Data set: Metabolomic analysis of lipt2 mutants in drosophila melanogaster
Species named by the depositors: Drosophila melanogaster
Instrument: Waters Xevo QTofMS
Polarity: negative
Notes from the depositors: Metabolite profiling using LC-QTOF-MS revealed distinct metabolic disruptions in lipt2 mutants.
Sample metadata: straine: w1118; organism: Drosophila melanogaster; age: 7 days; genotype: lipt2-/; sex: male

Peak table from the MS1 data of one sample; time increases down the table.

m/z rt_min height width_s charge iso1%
365.209 14.75 9.8e1 4 - -
370.228 14.75 4.1e1 4 - -
629.099 14.75 3.7e1 6 - -
181.072 14.76 3.1e1 5 - -
182.990 14.77 3.3e1 9 - -
328.212 14.78 3.0e3 4 - -
157.123 14.78 2.0e2 4 1 11
364.192 14.78 4.4e1 4 - -
371.245 14.79 1.6e2 4 - -
428.137 14.79 7.7e1 4 - -
215.167 14.80 5.6e1 6 - -
473.218 14.82 3.7e2 4 1 32
459.203 14.82 2.9e2 4 1 26
243.196 14.82 6.9e1 4 - -
249.151 14.83 2.0e2 4 1 19
311.225 14.83 5.5e1 4 - -
286.201 14.83 4.3e1 4 - -
354.229 14.85 5.8e2 4 1 21
313.240 14.85 8.0e1 5 - -
349.210 14.85 5.7e1 4 - -
421.155 14.86 4.3e2 3 - -
423.155 14.86 1.6e2 3 1 17
445.200 14.86 1.0e2 3 1 32
432.188 14.86 3.6e1 3 - -
269.212 14.89 1.2e2 4 1 20
313.078 14.89 5.8e1 4 - -
265.148 14.90 3.0e2 3 - -
325.234 14.90 4.6e1 4 - -
356.244 14.92 4.2e2 3 - -
171.138 14.92 3.3e2 5 - -
220.084 14.93 1.8e2 6 - -
351.230 14.94 1.7e2 4 - -
420.286 14.94 8.4e1 6 - -
593.274 14.94 6.7e1 4 1 32
202.098 14.94 3.1e1 7 - -
420.292 14.96 6.6e1 6 - -
200.098 14.96 5.0e1 13 - -
418.233 14.96 3.3e1 4 - -
98.939 14.96 3.1e1 11 - -
569.271 14.97 4.2e2 4 1 31
382.262 14.97 1.5e2 4 - -
271.228 14.97 8.0e1 4 - -
462.300 14.97 5.6e1 5 1 34
185.157 14.97 5.1e1 6 - -
128.952 14.97 4.4e1 15 - -
197.154 14.98 2.3e2 4 - -
357.264 14.98 1.2e2 4 - -
494.253 14.98 9.3e1 4 - -
686.480 14.98 7.3e1 11 - -
296.236 14.98 3.5e1 2 - -
408.275 14.99 3.4e2 4 1 27
421.225 14.99 1.4e2 4 - -
686.472 14.99 7.6e1 8 1 46
595.288 15.00 3.4e2 3 1 34
520.267 15.01 1.7e2 4 - -
335.209 15.01 1.4e2 4 - -
325.183 15.01 6.4e1 5 - -
336.217 15.01 3.1e1 5 - -
397.306 15.04 1.0e3 4 1 23
291.200 15.04 4.8e1 4 - -
223.169 15.04 4.7e1 3 - -
383.290 15.05 1.2e3 4 1 29
373.261 15.05 1.2e3 5 1 21
774.525 15.05 6.2e1 15 1 52
537.462 15.06 2.0e2 3 - -
597.305 15.06 1.0e2 4 - -
410.289 15.06 9.0e1 3 - -
305.217 15.06 5.1e1 6 - -
401.140 15.06 4.4e1 4 - -
788.533 15.06 4.2e1 9 - -
403.134 15.06 4.2e1 4 - -
202.094 15.06 3.6e1 16 - -
199.168 15.07 3.7e3 3 - -
200.175 15.07 5.3e2 3 - -
522.282 15.07 2.7e2 4 1 31
437.115 15.07 8.1e1 4 1 30
219.044 15.07 3.9e1 8 - -
250.145 15.10 1.4e2 3 - -
369.236 15.10 6.5e1 5 - -
474.260 15.11 8.3e1 4 - -
181.072 15.11 3.6e1 13 - -
225.184 15.12 9.7e2 3 1 15
205.159 15.12 5.2e2 3 1 18
219.050 15.12 3.4e1 10 - -
213.186 15.13 1.0e2 6 - -
132.869 15.13 7.5e1 4 - -
230.867 15.13 5.0e1 16 - -
543.429 15.13 4.9e1 3 - -
450.261 15.14 5.1e2 4 1 21
538.314 15.14 1.7e2 6 - -
552.327 15.15 9.7e1 5 - -
528.281 15.15 3.8e1 6 - -
281.248 15.15 3.1e1 12 - -
387.281 15.17 3.1e1 5 - -
377.274 15.19 1.2e2 17 - -
239.201 15.19 7.4e1 4 1 17
476.277 15.20 4.8e2 4 1 27
554.304 15.20 5.2e1 3 - -
227.200 15.21 4.4e3 3 - -
228.207 15.21 7.4e2 3 - -
564.325 15.21 1.6e2 4 1 32
273.208 15.21 8.1e1 3 - -
277.217 15.22 1.1e3 3 1 20
578.340 15.22 5.3e1 6 1 36
542.369 15.25 6.9e1 3 - -
135.895 15.25 6.5e1 22 - -
284.270 15.25 3.3e1 11 - -
253.217 15.26 7.6e3 4 1 22
507.441 15.26 2.3e2 3 1 35
289.195 15.26 9.2e1 4 - -
712.491 15.26 6.8e1 6 1 40
128.950 15.26 6.1e1 39 - -
307.227 15.27 1.7e3 4 1 23
217.048 15.27 1.3e2 17 - -
353.232 15.27 8.3e1 5 - -
368.248 15.27 4.4e1 8 - -
241.218 15.28 3.5e2 4 - -
533.460 15.29 4.3e1 4 - -
478.293 15.31 5.7e2 4 1 24
559.473 15.31 2.7e2 3 - -
325.240 15.31 1.0e2 4 - -
369.244 15.31 6.6e1 13 - -
132.901 15.31 4.1e1 9 - -
452.279 15.31 3.5e1 4 - -
279.232 15.32 7.5e3 4 1 20
315.210 15.32 2.5e2 4 - -
317.207 15.32 8.0e1 4 - -
281.247 15.33 2.1e2 4 - -
566.345 15.33 6.9e1 6 - -
580.350 15.33 3.6e1 3 - -
267.233 15.34 2.6e2 4 1 15
377.273 15.38 1.1e2 13 - -
795.595 15.38 7.1e1 18 - -
381.262 15.38 6.3e1 16 - -
323.219 15.38 3.4e1 5 - -
255.232 15.39 1.1e4 4 1 19
511.472 15.39 4.9e2 4 1 39
301.237 15.39 2.6e2 6 1 21
291.206 15.39 1.2e2 6 - -
587.509 15.39 7.6e1 6 - -
98.940 15.39 6.2e1 18 - -
200.098 15.39 4.2e1 41 - -
100.934 15.40 1.0e3 17 1 11
130.944 15.40 1.0e3 40 1 14
367.244 15.40 1.9e2 15 - -
381.257 15.40 6.6e1 7 - -
797.597 15.40 3.4e1 15 - -
891.577 15.40 3.2e1 8 - -
378.277 15.41 3.1e1 13 - -
563.504 15.43 4.0e2 3 - -
317.226 15.43 2.3e2 4 1 22
614.520 15.43 3.9e1 5 1 31
281.247 15.45 9.0e3 4 1 13
270.254 15.46 4.8e1 6 - -
269.246 15.47 2.5e2 6 1 17
439.355 15.48 4.6e1 8 1 34
738.505 15.50 5.7e1 10 - -
391.287 15.52 1.3e2 36 - -
295.265 15.53 3.7e1 6 - -
279.231 15.54 5.7e1 20 - -
392.284 15.54 3.6e1 6 - -
319.239 15.59 9.0e1 6 1 33
283.262 15.60 4.5e3 6 1 23
283.559 15.60 2.5e2 4 1 14
136.892 15.60 2.1e2 8 1 11
567.533 15.60 1.9e2 5 1 36
367.240 15.60 8.3e1 7 - -
132.947 15.60 4.4e1 14 - -
153.870 15.60 4.2e1 18 - -
779.468 15.60 3.2e1 5 - -
134.895 15.61 5.2e2 11 - -
329.270 15.61 1.4e2 7 1 27
796.596 15.62 3.7e1 18 1 77
391.288 15.64 6.8e1 10 - -
200.858 15.67 9.9e1 74 - -
230.868 15.67 8.5e1 21 - -
688.490 15.68 1.7e2 9 1 44
805.484 15.68 8.8e1 4 - -
780.481 15.71 6.2e1 5 - -
281.248 15.71 4.1e1 25 - -
466.327 15.73 3.7e1 6 - -
217.045 15.74 4.8e1 6 - -
776.537 15.78 5.5e1 7 1 51
284.268 15.78 3.3e1 9 - -
393.271 15.81 3.4e1 4 - -
795.587 15.81 3.3e1 6 - -
403.303 15.82 3.8e1 4 - -
857.512 15.84 7.0e1 4 1 47
284.263 15.84 3.3e1 7 - -
782.495 15.89 5.7e1 6 - -
311.297 15.90 1.0e2 10 1 27
495.306 15.90 4.3e1 5 1 21
795.597 15.90 3.7e1 8 - -
459.327 15.91 4.4e1 7 - -
217.048 15.91 3.6e1 24 - -
833.512 15.95 1.6e2 3 1 39
281.243 15.95 3.3e1 9 - -
714.504 15.96 9.2e1 13 1 48
128.949 15.96 3.4e1 6 - -
279.231 15.97 4.3e1 19 - -
758.494 15.99 4.4e1 4 - -
859.528 16.03 9.5e1 5 - -
745.496 16.03 4.5e1 4 - -
802.556 16.04 5.8e1 14 - -
255.232 16.13 9.0e1 6 - -
795.590 16.15 4.4e1 15 - -
740.518 16.23 4.3e1 7 1 56
128.953 16.25 3.5e1 4 - -
284.267 16.27 3.3e1 32 - -
217.047 16.29 3.2e1 4 - -
786.523 16.33 5.5e1 6 1 64
339.328 16.34 3.3e1 13 - -
126.999 16.36 3.0e1 29 - -
891.566 16.37 3.4e1 5 - -
136.891 16.40 4.5e1 3 - -
307.231 16.40 3.4e1 5 - -
230.868 16.46 9.8e1 50 - -
127.003 16.47 3.2e1 11 - -
279.233 16.48 5.0e1 44 1 22
131.944 16.51 6.5e1 6 - -
136.892 16.52 3.8e1 4 - -
281.248 16.52 3.4e1 21 1 26
200.859 16.59 1.1e2 36 - -
892.574 16.60 3.1e1 4 - -
127.000 16.61 3.4e1 5 - -
201.859 16.61 3.3e1 26 - -
307.228 16.62 3.3e1 22 - -
136.892 16.67 5.6e1 12 - -
892.573 16.72 4.1e1 5 - -
495.305 16.74 5.4e1 4 1 28
716.520 16.75 4.4e1 11 1 58
891.566 16.78 4.9e1 27 - -
128.951 16.80 4.4e1 43 - -
796.591 16.82 3.7e1 24 - -
660.457 16.87 5.9e1 6 1 36
134.894 16.89 9.4e1 10 - -
255.232 16.90 9.8e1 16 1 23
230.867 16.90 7.6e1 9 - -
796.607 16.94 3.5e1 8 - -
307.231 16.94 3.3e1 5 - -
72.945 16.95 5.9e1 9 - -
795.586 16.95 5.9e1 7 - -
92.928 16.95 3.9e1 9 - -
89.025 16.97 2.0e2 86 - -
70.947 16.97 7.7e1 9 - -
217.047 16.99 1.0e2 3 - -
686.471 17.00 9.2e1 5 - -
102.958 17.00 6.1e1 8 - -
112.985 17.01 2.7e2 3 - -
181.070 17.01 1.5e2 6 - -
116.973 17.01 1.4e2 2 - -
118.969 17.01 5.8e1 3 - -
194.989 17.01 4.7e1 3 - -
649.505 17.01 3.3e1 2 - -
141.015 17.02 4.9e3 4 - -
127.000 17.02 1.5e3 4 1 5
305.022 17.02 7.6e2 2 - -
387.024 17.02 4.4e2 2 - -
59.016 17.02 3.4e2 5 - -
291.006 17.02 3.1e2 3 - -
142.022 17.02 2.6e2 4 - -
209.002 17.02 1.7e2 4 - -
567.003 17.02 1.7e2 2 - -
470.987 17.02 1.5e2 3 - -
276.993 17.02 9.0e1 3 - -
181.067 17.02 7.9e1 8 - -
634.990 17.02 6.6e1 2 - -
320.994 17.03 4.4e2 4 - -
402.999 17.03 4.2e2 3 1 13
418.972 17.03 3.0e2 3 1 12
485.001 17.03 2.5e2 3 - -
500.971 17.03 2.0e2 3 - -
306.980 17.03 2.0e2 4 - -
388.983 17.03 1.9e2 3 - -
582.978 17.03 1.5e2 2 - -
598.947 17.03 1.4e2 2 - -
664.976 17.03 1.1e2 3 - -
224.025 17.03 6.0e1 4 - -
292.971 17.03 4.7e1 4 - -
156.990 17.04 7.9e2 4 - -
238.993 17.04 1.8e2 3 - -
614.925 17.04 6.9e1 2 - -
224.977 17.04 6.6e1 3 - -
142.974 17.07 1.8e2 6 - -
201.024 17.10 1.1e2 4 1 16
299.005 17.10 6.8e1 5 - -
217.002 17.11 1.3e3 6 - -
202.986 17.11 7.2e2 6 1 7
188.971 17.11 2.0e2 11 1 5
472.968 17.11 5.3e1 5 - -
458.952 17.11 4.7e1 5 - -
344.995 17.11 3.8e1 5 - -
284.989 17.11 3.7e1 6 - -
219.003 17.11 3.7e1 7 - -
220.997 17.11 3.1e1 4 - -
374.990 17.13 3.3e2 4 - -
360.976 17.13 2.4e2 5 - -
346.959 17.13 1.4e2 4 - -
359.009 17.13 4.2e1 4 - -
616.940 17.13 4.0e1 6 - -
774.917 17.13 3.6e1 4 - -
332.943 17.13 3.4e1 6 - -
518.964 17.14 6.5e1 5 - -
174.957 17.15 3.8e1 14 - -
384.943 17.17 3.5e1 6 - -
173.971 17.20 5.8e1 8 - -
231.978 17.21 1.5e2 11 - -
375.954 17.21 4.0e1 6 - -
159.958 17.21 3.1e1 6 - -
240.969 17.27 3.3e2 19 - -
244.966 17.27 1.2e2 19 - -
182.964 17.28 1.7e2 18 1 9
186.960 17.28 7.2e1 15 - -
158.921 17.28 3.0e1 16 - -
226.954 17.29 1.1e2 10 - -
168.948 17.29 5.6e1 14 - -
170.943 17.29 4.6e1 11 - -
212.940 17.29 3.5e1 11 - -
230.949 17.30 4.6e1 12 - -
212.935 17.30 3.7e1 9 - -
124.961 17.30 3.4e1 14 - -
242.966 17.32 2.0e2 19 1 25
228.950 17.32 6.6e1 13 - -
218.921 17.32 4.1e1 4 - -
226.951 17.39 6.5e1 7 - -
127.002 17.42 4.3e1 9 - -
142.976 17.50 5.1e1 6 - -
181.070 17.60 3.3e1 9 - -
141.014 17.66 7.7e1 8 - -
217.001 17.74 5.5e1 6 - -
142.974 17.76 5.4e1 41 - -
242.963 17.85 3.5e1 6 - -
240.972 17.87 5.8e1 6 - -
126.999 17.97 4.8e1 7 - -
217.001 18.00 6.4e1 8 - -
240.969 18.05 5.1e1 25 - -
217.004 18.07 5.7e1 28 - -
142.974 18.16 6.1e1 14 - -
127.001 18.21 6.3e1 89 - -
156.990 18.51 1.9e2 74 - -
132.946 18.51 3.7e1 26 - -
116.970 18.51 3.4e1 10 - -
181.067 18.54 4.4e1 12 - -
181.072 18.81 3.7e1 7 - -
116.928 18.96 9.1e1 82 - -
116.971 18.98 3.3e1 5 - -
168.840 19.04 3.2e1 14 - -
72.944 19.09 3.0e1 39 - -
170.833 19.11 3.4e1 13 - -
110.900 19.13 5.6e1 43 - -
92.929 19.14 4.3e1 50 - -
70.947 19.23 3.5e1 32 - -
170.833 19.23 3.4e1 12 - -
172.833 19.23 3.2e1 14 - -
170.838 19.38 3.3e1 13 - -
92.931 19.52 3.1e1 7 - -
142.975 19.73 3.9e1 27 - -
132.947 19.76 3.8e1 20 - -
